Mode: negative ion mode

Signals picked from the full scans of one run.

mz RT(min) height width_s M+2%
125.933 14.42 2.2e1 7 -
174.865 14.42 1.8e1 5 -
118.905 14.42 1.2e1 7 -
713.203 14.42 1.2e1 6 -
172.871 14.43 8.6e0 5 -
421.240 14.43 2.1e1 3 -
114.940 14.43 1.6e1 4 -
118.931 14.44 1.1e1 7 -
117.929 14.45 4.2e1 27 -
118.928 14.45 1.6e1 13 -
135.894 14.46 8.1e0 10 -
191.850 14.46 4.8e0 6 -
168.839 14.48 3.0e1 5 -
174.833 14.48 1.5e1 8 -
112.986 14.49 1.8e1 8 -
406.275 14.49 1.3e1 4 -
132.871 14.49 5.1e0 3 -
485.285 14.50 2.9e1 5 -
137.006 14.53 1.9e1 6 -
201.864 14.54 1.4e1 5 -
197.812 14.54 1.4e1 7 -
681.448 14.54 1.0e1 7 -
161.866 14.54 8.1e0 4 -
136.896 14.55 3.0e1 7 -
168.840 14.55 1.9e1 3 -
113.930 14.55 1.5e1 7 -
713.178 14.56 1.3e1 4 -
327.128 14.56 5.1e0 4 -
397.244 14.57 9.1e0 3 -
390.701 14.57 5.1e0 4 -
405.277 14.58 4.1e1 4 -
160.848 14.58 1.0e1 12 -
183.859 14.58 1.0e1 5 -
263.174 14.58 8.1e0 6 -
421.233 14.59 1.9e1 15 -
353.206 14.59 8.1e0 5 -
172.834 14.60 2.9e1 7 -
170.835 14.60 3.2e1 3 -
655.423 14.61 3.0e1 4 -
125.935 14.61 1.9e1 5 -
172.871 14.61 1.2e1 9 -
112.985 14.62 2.0e1 8 -
406.283 14.62 1.3e1 5 -
197.855 14.62 1.0e1 4 -
327.186 14.62 6.1e0 5 -
200.861 14.64 3.6e1 8 -
409.248 14.64 1.9e1 4 -
144.924 14.65 3.0e1 11 -
161.870 14.66 1.4e1 3 -
197.815 14.67 1.0e1 4 -
188.859 14.68 5.1e0 5 -
681.474 14.69 1.3e1 4 -
125.929 14.70 2.8e1 11 -
326.195 14.71 1.5e1 5 -
714.202 14.71 7.1e0 3 -
485.286 14.71 2.9e1 6 -
208.834 14.71 9.5e0 6 -
208.828 14.72 1.3e1 4 -
162.843 14.72 9.0e0 4 -
708.474 14.72 5.1e0 3 -
263.174 14.75 1.0e1 3 -
494.114 14.75 6.1e0 4 -
681.471 14.76 1.2e1 9 -
136.897 14.77 2.7e1 4 -
128.928 14.77 7.1e0 4 -
199.804 14.77 5.1e0 5 -
199.851 14.78 3.8e1 5 -
174.868 14.78 3.0e1 9 -
137.009 14.78 1.3e1 7 -
114.932 14.78 1.1e1 4 -
741.491 14.78 9.2e0 5 -
141.928 14.78 5.3e0 4 -
132.873 14.78 5.1e0 6 -
144.924 14.79 2.8e1 13 -
184.862 14.80 1.3e1 9 -
485.296 14.81 2.9e1 6 -
585.354 14.81 7.1e0 2 -
208.833 14.82 1.3e1 4 -
104.930 14.82 8.1e0 5 -
178.847 14.82 4.4e0 3 -
200.863 14.82 2.9e1 10 -
153.875 14.82 8.1e0 4 -
125.932 14.83 2.9e1 10 -
101.936 14.83 1.8e1 9 -
707.470 14.83 1.6e1 6 -
123.904 14.83 1.2e1 15 -
114.936 14.85 1.5e1 3 -
197.861 14.85 9.1e0 5 -
117.925 14.86 4.0e1 4 -
136.893 14.87 3.2e1 4 -
162.844 14.87 1.2e1 6 -
585.373 14.87 8.1e0 3 -
169.879 14.87 8.1e0 3 -
125.928 14.87 3.6e1 6 -
234.824 14.87 2.1e1 6 -
421.236 14.87 1.9e1 4 -
683.487 14.87 1.8e1 3 -
709.495 14.87 1.4e1 5 -
197.808 14.87 1.1e1 5 -
263.165 14.88 6.7e0 7 -
